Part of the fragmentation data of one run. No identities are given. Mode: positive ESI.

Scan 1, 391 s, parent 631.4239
{"ms2": [[335.1902, 1000], [353.2013, 806], [317.1803, 333], [336.1951, 182], [354.2041, 163], [318.1817, 66], [595.4026, 34], [123.0420, 26], [371.2087, 22], [355.2054, 20]]}

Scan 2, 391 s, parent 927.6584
{"ms2": [[335.1900, 1000], [353.1998, 955], [595.4019, 401], [317.1803, 282], [631.4214, 262], [613.4125, 261], [354.2072, 227], [336.1962, 201], [596.4053, 183], [341.2064, 134], [371.2127, 130], [632.4251, 80], [614.4174, 76], [318.1825, 64], [633.4131, 55], [337.1744, 42], [331.1591, 40], [349.1685, 34], [372.2131, 34], [367.1848, 31], [653.4091, 30], [635.4089, 28], [597.4058, 28], [351.1832, 26], [333.1732, 26], [659.4152, 24], [631.2856, 23], [925.4709, 22], [615.4095, 21], [123.0427, 21], [137.0576, 21], [339.1925, 21], [355.2021, 21], [381.1828, 20]]}

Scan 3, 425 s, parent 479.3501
{"ms2": [[479.3491, 1000], [237.1121, 114], [123.0445, 74], [179.0683, 74], [177.0902, 66], [121.1018, 60], [181.0816, 58], [283.1248, 57], [163.0712, 57], [159.1171, 48], [293.1744, 48], [351.1887, 48]]}

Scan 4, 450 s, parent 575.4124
{"ms2": [[575.4132, 1000], [237.1139, 47], [197.0786, 41], [137.0563, 39], [295.1510, 33], [573.2988, 31], [327.1471, 26], [223.0960, 23], [139.0734, 23], [343.2334, 23], [121.0644, 21], [279.1607, 21], [211.0948, 20]]}

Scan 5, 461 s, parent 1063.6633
{"ms2": [[1063.6654, 1000], [323.1891, 26]]}

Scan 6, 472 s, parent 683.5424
{"ms2": [[353.2653, 1000], [354.2706, 163], [237.1107, 108], [123.0415, 107], [223.0954, 99], [295.1523, 84], [295.1180, 80], [209.0800, 79], [353.1644, 73], [137.0560, 64], [251.1259, 63], [165.0566, 62], [309.1317, 61], [331.1928, 61], [267.1146, 61], [401.1900, 61], [339.1400, 59], [211.0941, 57], [181.0826, 56], [409.2247, 54], [327.1484, 52], [355.2700, 52], [323.1455, 48], [397.1784, 48], [291.1540, 46], [177.0827, 46], [191.0677, 44], [393.2451, 43], [381.1915, 43], [681.3438, 43], [369.1891, 41], [311.1454, 41]]}

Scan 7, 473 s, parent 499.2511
{"ms2": [[237.1104, 1000], [123.0433, 875], [295.1519, 777], [195.0985, 604], [181.0824, 586], [311.1443, 521], [251.1252, 502], [137.0559, 383], [177.0914, 378], [279.1201, 360], [193.0862, 343], [235.1323, 330], [497.2722, 322], [138.0663, 315], [124.0470, 312], [255.1180, 312], [267.1205, 305], [223.0976, 300], [283.1122, 289], [323.1491, 282], [179.0679, 279], [179.1051, 277], [499.2555, 277], [279.1611, 256], [183.0622, 249], [239.1208, 249], [281.1397, 244], [497.3374, 234], [291.1689, 226], [325.1654, 226], [249.1097, 221], [182.0855, 218], [331.2139, 211], [496.2500, 208], [197.0801, 203], [353.2648, 203]]}

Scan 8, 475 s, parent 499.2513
{"ms2": [[237.1107, 1000], [123.0426, 629], [193.0844, 571], [195.1035, 501], [181.0800, 471], [235.1309, 466], [137.0580, 455], [295.1534, 450], [179.0712, 387], [497.3601, 361], [279.1210, 322], [309.1690, 322], [499.2558, 308], [251.1230, 298], [279.1560, 289], [223.0977, 277], [197.0739, 268], [497.2337, 268], [164.9236, 266], [238.1168, 249], [97.0672, 247], [209.0801, 247], [138.0661, 240], [183.0628, 238], [253.1412, 219], [311.1499, 214], [165.0573, 200], [267.1173, 198], [271.1128, 198], [225.1065, 193], [269.1381, 184], [291.1551, 184], [167.0644, 177], [253.1052, 177]]}

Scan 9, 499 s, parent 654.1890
{"ms2": [[594.1683, 1000], [596.1681, 435], [595.1722, 356], [494.1539, 183], [597.1678, 107], [496.1505, 55], [495.1569, 47], [237.1102, 43], [537.1720, 37], [521.1408, 36], [522.1501, 34], [295.1512, 34], [181.0850, 34], [123.0420, 30], [223.0925, 27], [137.0585, 23], [209.0806, 23], [351.1782, 21], [193.0831, 21], [523.1342, 21], [369.1837, 20]]}

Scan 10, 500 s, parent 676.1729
{"ms2": [[600.1550, 1000], [601.1594, 433], [602.1555, 312], [676.1746, 166], [123.0427, 127], [644.1459, 102], [237.1076, 95], [646.1464, 92], [295.1534, 81], [181.0847, 62], [603.1650, 61], [645.1634, 59], [211.0963, 57], [251.1179, 55], [616.1447, 54], [311.1438, 52], [673.3844, 50], [673.3123, 49], [293.1316, 41], [385.1818, 41], [369.1545, 40], [313.1683, 38], [333.1426, 36], [140.0813, 35], [329.1582, 35], [604.1606, 34], [618.1508, 33]]}

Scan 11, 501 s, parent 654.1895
{"ms2": [[594.1692, 1000], [595.1719, 380], [596.1669, 373], [597.1713, 154], [494.1564, 147], [496.1510, 86], [522.1495, 56], [123.0417, 39], [237.1112, 39], [495.1551, 38], [524.1508, 32], [521.1432, 32], [654.1810, 27], [523.1450, 26], [351.1761, 25], [137.0573, 25], [295.1554, 25], [506.1169, 24], [520.1366, 22], [598.1746, 22]]}

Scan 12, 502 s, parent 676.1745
{"ms2": [[600.1539, 1000], [602.1543, 450], [601.1594, 351], [644.1442, 153], [603.1574, 150], [329.1576, 121], [676.1724, 112], [369.1870, 109], [616.1550, 99], [269.1366, 96], [295.1530, 91], [341.1599, 91], [673.3578, 88], [237.1106, 77], [267.1219, 76], [313.1365, 75], [221.1173, 70], [255.1172, 68], [195.1003, 67], [197.0806, 64], [357.2930, 64], [311.1485, 62], [327.1758, 62], [153.0909, 61], [385.1782, 61], [239.0902, 60], [200.9529, 59], [325.1584, 59], [347.1776, 58], [351.1723, 58], [251.1141, 56], [462.2346, 55], [573.1185, 55]]}

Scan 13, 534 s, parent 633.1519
{"ms2": [[633.1491, 1000], [237.1069, 130], [181.0817, 86], [123.0424, 86], [327.1431, 71], [271.1175, 56], [197.0806, 54], [195.1021, 53], [295.1496, 51], [211.0948, 46], [329.1658, 46], [345.1578, 46], [137.0601, 44], [631.4592, 41], [301.0612, 40], [391.2132, 39], [209.0796, 39], [325.1586, 37], [355.0697, 37], [179.1033, 36], [351.1761, 36], [233.1151, 36], [255.1166, 36], [631.3275, 35], [139.0841, 35], [287.0128, 33], [297.1576, 33], [193.0844, 33], [443.2359, 33], [175.0333, 32], [341.1615, 32], [385.1843, 31], [296.1552, 30], [132.9902, 30], [329.2428, 30], [223.0930, 28]]}

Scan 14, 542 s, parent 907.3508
{"ms2": [[907.3510, 1000], [209.0787, 88], [271.1133, 66], [179.0685, 57], [515.2480, 56], [211.0943, 54], [226.9525, 46], [123.0436, 45], [251.1247, 42], [444.2213, 40], [239.1255, 36], [419.2180, 36], [465.2577, 36], [231.0642, 36], [397.1887, 36], [303.1606, 33], [181.0856, 32], [179.1035, 31], [237.1106, 30]]}

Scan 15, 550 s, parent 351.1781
{"ms2": [[293.1360, 1000], [235.0952, 687], [351.1760, 542], [237.1080, 188], [294.1398, 170], [349.1884, 155], [163.0733, 151], [123.0413, 143], [193.0832, 137], [349.1652, 126], [223.0943, 112], [209.0799, 101], [179.0678, 93], [195.0989, 92], [291.1621, 88], [235.1308, 85], [295.1513, 79], [165.0532, 75], [181.0874, 72], [179.1065, 70], [230.1395, 68], [263.1625, 59], [295.1135, 59], [265.1382, 57], [349.1228, 56], [249.1416, 52]]}

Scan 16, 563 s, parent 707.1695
{"ms2": [[707.1678, 1000], [237.1083, 52], [295.1509, 48], [223.0945, 41], [123.0424, 41], [251.1270, 36], [267.1193, 34], [351.1830, 34], [705.3726, 32], [164.0800, 28], [357.0692, 27], [137.0600, 26], [239.0920, 26], [235.1309, 25], [321.1721, 25], [309.1667, 25], [319.2305, 25], [293.1326, 24], [197.0778, 24], [207.0992, 23], [323.1449, 23], [251.0935, 22], [381.1886, 22], [181.0828, 21], [401.1794, 20], [209.0809, 20], [224.0606, 20], [226.9539, 20], [704.3727, 19], [335.1737, 19], [425.2037, 19], [327.1407, 19], [193.0875, 18], [275.1297, 18], [191.0269, 18], [291.1967, 18]]}

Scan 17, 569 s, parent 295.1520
{"ms2": [[179.0683, 1000], [237.1094, 941], [295.1508, 270], [195.0978, 193], [235.0952, 182], [293.1353, 150], [123.0424, 141], [238.1132, 102], [235.1311, 93], [180.0692, 49], [221.1150, 47], [293.1671, 47], [179.1066, 46], [223.0913, 39], [137.0573, 34], [90.9802, 32], [181.0865, 32], [236.0930, 30], [254.2865, 29], [233.1481, 28], [237.1530, 27], [275.1282, 25], [263.1314, 25]]}

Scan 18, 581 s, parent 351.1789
{"ms2": [[293.1351, 1000], [235.0943, 914], [351.1776, 542], [237.1128, 230], [179.0678, 194], [295.1539, 167], [349.1907, 152], [123.0425, 151], [291.1545, 138], [294.1407, 116], [223.0967, 116], [236.1018, 114], [221.1131, 107], [195.0995, 105], [181.0865, 98], [235.1309, 87], [233.1141, 84], [219.1005, 80], [349.1552, 75], [193.0833, 74], [209.0751, 74], [291.1211, 69], [333.1651, 63], [165.0556, 59], [80.9502, 55], [249.1080, 53], [249.1451, 52], [251.1228, 52], [291.1960, 48], [312.3257, 45], [289.1385, 42], [121.0707, 41], [223.1307, 40], [263.1273, 40], [177.0907, 38], [289.1076, 37]]}

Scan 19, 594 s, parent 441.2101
{"ms2": [[237.1098, 1000], [123.0422, 982], [251.1252, 751], [193.0842, 566], [137.0591, 453], [267.1197, 407], [295.1530, 368], [311.1460, 356], [195.1007, 342], [439.2207, 326], [181.0853, 311], [179.0682, 308], [197.0790, 272], [381.1867, 263], [235.1290, 252], [121.0623, 242], [209.0778, 232], [179.1054, 205], [177.0878, 203], [293.1368, 192], [255.1225, 187], [223.0952, 182], [183.0630, 178], [238.1133, 166], [309.1658, 154], [165.0571, 147], [279.1158, 140], [151.0725, 132], [239.0881, 132], [211.0948, 120], [253.1389, 118], [353.1957, 118], [221.1183, 107], [124.0481, 106], [237.0804, 102], [281.1004, 96]]}

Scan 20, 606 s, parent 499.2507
{"ms2": [[237.1103, 1000], [123.0421, 780], [181.0834, 626], [295.1504, 547], [195.0990, 490], [179.0682, 488], [193.0827, 444], [137.0578, 442], [251.1255, 425], [497.2748, 368], [197.0788, 323], [255.1175, 272], [311.1480, 272], [209.0778, 267], [499.2511, 263], [235.1305, 259], [223.0952, 242], [158.9628, 228], [179.1046, 228], [309.1664, 222], [369.1906, 219], [325.1622, 216], [226.9537, 204], [177.0890, 182], [239.0900, 174], [291.1562, 172], [267.1187, 163], [121.0641, 157], [184.8912, 156], [253.1403, 148], [163.0741, 147], [295.1209, 145], [239.1233, 139], [165.0515, 132], [307.1534, 128], [151.0721, 123]]}

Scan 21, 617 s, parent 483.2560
{"ms2": [[237.1101, 1000], [123.0425, 648], [295.1518, 611], [483.2562, 513], [181.0836, 491], [481.2706, 358], [195.0986, 315], [179.0684, 306], [223.0953, 298], [251.1269, 292], [235.1298, 287], [221.1155, 257], [177.0895, 242], [197.0783, 236], [137.0573, 221], [238.1144, 216], [193.0832, 209], [353.1957, 208], [293.1373, 182], [179.1055, 166], [309.1660, 165], [351.1791, 155], [255.1205, 152], [293.1722, 148], [296.1589, 147], [279.1212, 144], [209.1168, 141], [121.0637, 140], [209.0833, 134], [253.1408, 130], [207.0996, 128], [311.1489, 120], [267.1173, 118], [277.1412, 115], [151.0767, 101], [253.1080, 100]]}

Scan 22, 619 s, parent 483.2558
{"ms2": [[237.1087, 1000], [295.1501, 598], [181.0843, 534], [123.0424, 507], [179.0682, 471], [195.0990, 444], [193.0839, 354], [223.0945, 336], [235.1306, 290], [481.2722, 275], [209.0790, 269], [353.1892, 261], [137.0582, 247], [251.1249, 219], [481.2429, 211], [351.1792, 207], [293.1376, 200], [197.0790, 189], [483.2517, 189], [277.1417, 183], [221.1167, 176], [309.1675, 171], [253.1415, 169], [279.1592, 167], [311.1461, 155], [219.0985, 137], [179.1051, 136], [251.0909, 131], [209.1152, 130], [121.0630, 126], [335.1831, 114], [177.0893, 111], [139.0739, 111], [309.1324, 110], [239.0890, 107], [238.1144, 107]]}

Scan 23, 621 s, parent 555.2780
{"ms2": [[237.1098, 1000], [123.0431, 610], [181.0842, 585], [295.1536, 583], [195.1005, 547], [311.1454, 447], [193.0841, 396], [209.0783, 384], [251.1263, 377], [197.0791, 368], [253.1043, 334], [235.1303, 325], [553.2940, 319], [223.0923, 306], [137.0570, 297], [158.9646, 295], [226.9512, 286], [309.1673, 286], [267.1205, 262], [179.0671, 242], [239.1280, 209], [283.1169, 201], [295.1187, 189], [211.0954, 183], [177.0874, 177], [369.1849, 177], [251.0884, 172], [121.0657, 165], [351.1774, 165], [293.1382, 164], [293.1732, 164], [255.1198, 158], [367.2073, 154], [179.1038, 153], [277.1392, 147], [216.9263, 136]]}

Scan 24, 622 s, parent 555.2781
{"ms2": [[237.1100, 1000], [195.1009, 577], [123.0427, 563], [181.0844, 555], [295.1512, 543], [197.0800, 484], [251.1263, 429], [193.0850, 366], [223.0958, 326], [209.0789, 312], [555.2769, 310], [309.1670, 295], [311.1452, 292], [137.0576, 276], [179.0682, 271], [293.1369, 259], [235.1285, 239], [307.1499, 230], [267.1236, 226], [163.0725, 217], [553.2722, 203], [253.1039, 203], [269.1329, 200], [365.1979, 200], [255.1210, 197], [295.1151, 193], [177.0893, 186], [367.2091, 185], [221.1131, 184], [165.0523, 183], [211.0938, 169], [309.1344, 167], [238.1134, 166], [291.1563, 161], [249.1076, 160], [209.1175, 151]]}

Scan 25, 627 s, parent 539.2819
{"ms2": [[237.1095, 1000], [181.0843, 863], [295.1505, 737], [123.0424, 679], [193.0845, 517], [195.0992, 421], [209.0793, 385], [235.1310, 345], [409.2229, 313], [351.1799, 294], [221.1167, 287], [353.1932, 283], [537.3012, 280], [537.2587, 271], [251.1288, 264], [179.0688, 254], [163.0726, 253], [309.1694, 241], [223.0957, 236], [239.1263, 219], [367.1724, 202], [279.1244, 197], [369.1923, 189], [282.2841, 186], [311.1497, 183], [295.1148, 176], [197.0796, 174], [293.1692, 168], [267.1199, 165], [325.1658, 162], [407.2091, 156], [307.1541, 154], [253.1402, 151], [121.0636, 144], [293.1381, 144], [137.0596, 141]]}

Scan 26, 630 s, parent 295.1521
{"ms2": [[179.0689, 1000], [237.1095, 958], [195.0993, 230], [295.1512, 200], [123.0431, 200], [235.0928, 189], [90.9781, 133], [180.0742, 110], [235.1316, 105], [293.1374, 94], [238.1110, 71], [158.9651, 63], [137.0573, 55], [293.1700, 42], [236.0964, 40], [205.0845, 38], [223.0910, 35], [221.1130, 33], [207.1035, 24], [196.1011, 22], [181.0790, 22], [121.0647, 22]]}

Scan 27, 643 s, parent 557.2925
{"ms2": [[123.0422, 1000], [237.1107, 920], [181.0839, 659], [195.1004, 563], [197.0795, 490], [295.1533, 485], [137.0585, 471], [251.1269, 365], [179.0694, 364], [311.1465, 352], [223.0955, 347], [216.9260, 323], [555.2751, 317], [158.9645, 296], [557.3005, 295], [193.0840, 272], [309.1664, 260], [555.3118, 260], [209.0804, 245], [235.1308, 240], [253.1039, 234], [226.9529, 229], [351.1755, 224], [177.0904, 221], [269.1348, 214], [267.1231, 212], [221.1161, 204], [323.1482, 198], [325.1631, 193], [293.1357, 184], [239.1262, 181], [425.2122, 163], [239.0915, 161], [211.0953, 157], [164.0800, 145], [255.1199, 145]]}

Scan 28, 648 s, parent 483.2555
{"ms2": [[237.1093, 1000], [295.1504, 613], [195.1005, 452], [123.0425, 448], [181.0842, 410], [179.0689, 363], [483.2530, 331], [137.0575, 319], [223.0946, 307], [481.2709, 262], [481.2442, 249], [235.1306, 240], [253.1035, 222], [209.0784, 215], [193.0836, 213], [197.0812, 210], [177.0901, 209], [351.1809, 193], [311.1480, 174], [353.1946, 166], [309.1361, 164], [251.0890, 149], [179.1048, 149], [251.1244, 145], [238.1134, 144], [307.1519, 134], [209.1180, 133], [293.1354, 132], [267.1216, 124], [221.0770, 121], [277.1399, 119], [121.0630, 119], [221.1146, 116], [309.1705, 115], [283.1129, 106], [90.9770, 104]]}

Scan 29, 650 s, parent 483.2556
{"ms2": [[237.1108, 1000], [295.1519, 792], [179.0674, 669], [181.0839, 644], [195.0998, 503], [123.0419, 489], [251.1227, 387], [481.2437, 354], [193.0840, 312], [235.1312, 278], [293.1380, 264], [351.1780, 259], [483.2558, 259], [223.0952, 254], [209.0778, 233], [137.0582, 214], [221.1184, 189], [293.1739, 185], [177.0876, 172], [309.1679, 159], [353.1932, 151], [311.1467, 150], [121.0625, 145], [197.0796, 135], [279.1548, 133], [238.1121, 129], [179.1051, 126], [277.1414, 119], [163.0730, 118], [219.1002, 106], [209.1141, 103], [165.0540, 98], [139.0702, 97], [296.1598, 97], [249.1113, 96], [309.1299, 96]]}

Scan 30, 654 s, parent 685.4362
{"ms2": [[685.4362, 1000], [237.1102, 83], [123.0428, 76], [295.1509, 61], [381.1866, 60], [216.9235, 55], [137.0560, 52], [325.1635, 52], [323.1493, 48], [226.9506, 42], [209.0796, 42], [195.1024, 40], [181.0835, 39], [369.1912, 37], [367.1716, 36], [197.0809, 35], [221.1157, 35], [253.1066, 34], [385.1861, 34], [311.1447, 32], [255.1222, 31], [251.1268, 31], [179.0691, 28], [683.4368, 28], [193.0824, 27], [223.0937, 26], [211.0951, 26], [235.1331, 25], [158.9654, 24], [379.1740, 24], [163.0718, 24], [383.2039, 24], [183.0657, 23], [351.2152, 23], [283.1172, 23], [265.1431, 22]]}

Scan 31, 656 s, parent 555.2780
{"ms2": [[237.1091, 1000], [123.0420, 800], [295.1520, 722], [181.0830, 544], [195.0996, 539], [235.1325, 443], [311.1476, 417], [137.0580, 408], [223.0942, 390], [197.0789, 378], [193.0853, 370], [251.1273, 355], [553.2885, 328], [179.0695, 323], [211.0940, 301], [226.9490, 295], [293.1372, 266], [555.2794, 263], [177.0899, 259], [158.9652, 237], [221.1122, 218], [209.0786, 213], [267.1219, 213], [90.9775, 205], [307.1487, 205], [309.1666, 202], [239.1220, 198], [163.0768, 178], [253.1405, 176], [205.0829, 175], [281.1324, 163], [251.0897, 162], [369.1981, 153], [253.1075, 150], [238.1118, 146], [165.0511, 143]]}

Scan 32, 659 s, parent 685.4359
{"ms2": [[685.4357, 1000], [237.1099, 44], [123.0423, 24], [369.1861, 24], [137.0584, 20], [311.1490, 20], [295.1501, 19], [181.0831, 19], [195.0985, 18], [381.1880, 16], [209.0806, 15], [323.1490, 13], [385.1830, 12], [325.1620, 12], [193.0851, 12], [367.1767, 12], [165.0541, 12], [226.9529, 11], [197.0797, 11], [255.1216, 11], [216.9243, 11], [329.1575, 11], [211.0940, 10], [158.9627, 9], [251.1211, 9], [265.1067, 8], [177.0881, 8], [382.1903, 8], [425.2158, 8], [179.0649, 8], [267.1191, 7], [307.1530, 7], [383.2011, 7], [683.3596, 7], [125.0210, 7], [163.0749, 7]]}

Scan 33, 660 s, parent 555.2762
{"ms2": [[237.1112, 1000], [195.1001, 671], [123.0417, 528], [295.1503, 490], [181.0848, 444], [193.0849, 350], [197.0797, 345], [179.0685, 340], [251.1268, 314], [137.0570, 296], [553.2976, 291], [351.1792, 242], [311.1465, 223], [223.0959, 215], [211.0959, 209], [235.1346, 208], [307.1529, 208], [555.2728, 207], [216.9248, 199], [226.9482, 198], [239.1252, 196], [209.0789, 189], [179.1050, 182], [253.1038, 179], [293.1363, 168], [221.1176, 167], [177.0898, 160], [321.1648, 158], [158.9645, 157], [265.1093, 153], [367.2044, 151], [277.1392, 149], [309.1342, 148], [281.1354, 147], [296.1532, 146], [313.1613, 145]]}

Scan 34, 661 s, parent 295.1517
{"ms2": [[179.0682, 1000], [237.1093, 845], [235.0941, 187], [295.1517, 171], [123.0423, 162], [195.1003, 162], [90.9775, 155], [238.1134, 133], [293.1337, 107], [235.1319, 59], [236.0976, 55], [158.9645, 54], [181.0812, 48], [293.1677, 40], [137.0566, 36], [180.0715, 36], [223.0962, 32], [221.1137, 29], [254.2871, 25], [277.1393, 24], [219.0980, 23]]}

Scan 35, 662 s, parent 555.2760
{"ms2": [[237.1113, 1000], [123.0422, 919], [181.0835, 515], [295.1514, 507], [195.0983, 500], [553.2957, 381], [193.0838, 365], [209.0783, 347], [311.1460, 332], [137.0603, 329], [179.0688, 320], [251.1250, 320], [235.1302, 298], [177.0883, 285], [226.9526, 281], [216.9232, 263], [369.1843, 257], [158.9642, 255], [223.0939, 253], [197.0794, 247], [351.1767, 247], [293.1371, 233], [307.1548, 233], [281.1374, 227], [163.0732, 212], [267.1211, 212], [309.1677, 210], [323.1472, 204], [196.1052, 197], [555.2743, 197], [255.1176, 190], [325.1666, 183], [365.1898, 183], [205.0856, 169], [132.9884, 167], [251.0896, 167]]}

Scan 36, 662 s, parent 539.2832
{"ms2": [[237.1090, 1000], [295.1500, 638], [123.0420, 597], [195.0982, 560], [179.0688, 458], [193.0836, 442], [235.1300, 394], [537.2674, 361], [181.0817, 324], [137.0576, 293], [251.1277, 282], [163.0726, 279], [282.2833, 273], [200.9520, 240], [121.0642, 223], [293.1349, 223], [197.0785, 215], [309.1679, 211], [353.1939, 200], [351.1772, 199], [223.0918, 198], [209.0795, 195], [139.0747, 195], [267.1201, 192], [293.1733, 191], [158.9635, 185], [349.1987, 174], [211.0965, 171], [307.1498, 170], [253.1053, 167], [279.1237, 160], [349.1592, 157], [277.1389, 152], [311.1502, 152], [177.0887, 142], [337.1625, 142]]}

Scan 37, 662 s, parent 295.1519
{"ms2": [[179.0684, 1000], [237.1092, 986], [195.0990, 300], [90.9774, 219], [235.0944, 214], [295.1522, 203], [123.0424, 163], [293.1373, 106], [238.1118, 96], [180.0726, 57], [158.9641, 56], [181.0828, 55], [235.1269, 47], [137.0567, 44], [236.0976, 39], [165.0910, 34], [221.1133, 32], [137.0957, 30], [177.0893, 22], [163.0748, 22]]}

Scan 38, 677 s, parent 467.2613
{"ms2": [[237.1111, 1000], [295.1539, 547], [465.2421, 379], [195.1014, 354], [223.0940, 351], [179.0690, 341], [123.0431, 333], [193.0839, 329], [209.0804, 295], [137.0576, 276], [407.1994, 274], [467.2650, 274], [181.0860, 262], [177.0893, 250], [293.1385, 227], [267.1202, 220], [235.1302, 209], [207.0977, 189], [221.1158, 184], [409.2190, 184], [465.2815, 170], [277.1425, 161], [197.0803, 157], [163.0742, 155], [309.1649, 148], [281.1348, 146], [238.1125, 131], [121.0631, 127], [353.1926, 124], [351.1745, 123], [239.0900, 119], [337.1995, 113], [251.1277, 107], [347.1797, 104], [307.1503, 104], [323.1483, 104]]}

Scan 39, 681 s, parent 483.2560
{"ms2": [[237.1108, 1000], [123.0430, 767], [295.1519, 665], [179.0691, 495], [195.0992, 451], [235.1313, 380], [181.0856, 368], [483.2559, 347], [251.1252, 319], [209.0794, 313], [137.0577, 312], [193.0844, 292], [223.0933, 281], [481.2769, 259], [351.1810, 252], [353.1942, 245], [481.2435, 201], [293.1693, 183], [309.1319, 172], [309.1693, 170], [293.1392, 169], [211.0947, 168], [121.0636, 162], [165.0543, 160], [311.1460, 159], [179.1028, 150], [238.1156, 149], [177.0889, 149], [239.0879, 134], [205.0837, 130], [209.1161, 130], [279.1536, 129], [253.1059, 126], [265.1067, 121], [221.1163, 119], [296.1561, 117]]}

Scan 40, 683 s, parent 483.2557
{"ms2": [[237.1105, 1000], [295.1525, 507], [123.0421, 487], [195.0997, 314], [483.2535, 284], [223.0941, 281], [179.0685, 255], [181.0835, 255], [235.1314, 253], [193.0840, 242], [351.1745, 241], [209.0782, 239], [481.2700, 222], [353.1911, 211], [251.1249, 183], [197.0766, 177], [238.1131, 174], [293.1353, 167], [177.0906, 141], [137.0587, 139], [221.1150, 139], [179.1044, 128], [253.1032, 128], [296.1562, 123], [311.1472, 117], [267.1217, 112], [121.0623, 106], [309.1296, 102], [409.2229, 101], [253.1400, 98], [249.1101, 97], [349.1990, 97], [235.0940, 94], [151.0715, 93], [281.1370, 92], [261.1455, 87]]}

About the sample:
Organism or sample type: Ceratotherium simum simum
MS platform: maXis
Study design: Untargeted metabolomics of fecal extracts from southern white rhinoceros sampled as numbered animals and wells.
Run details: extract: methanol; material: feces; method: C18 RP-UHPLC, positive mode, Bruker maXis Impact
Study: SD Zoo - TheWilds - Maxis
Accession: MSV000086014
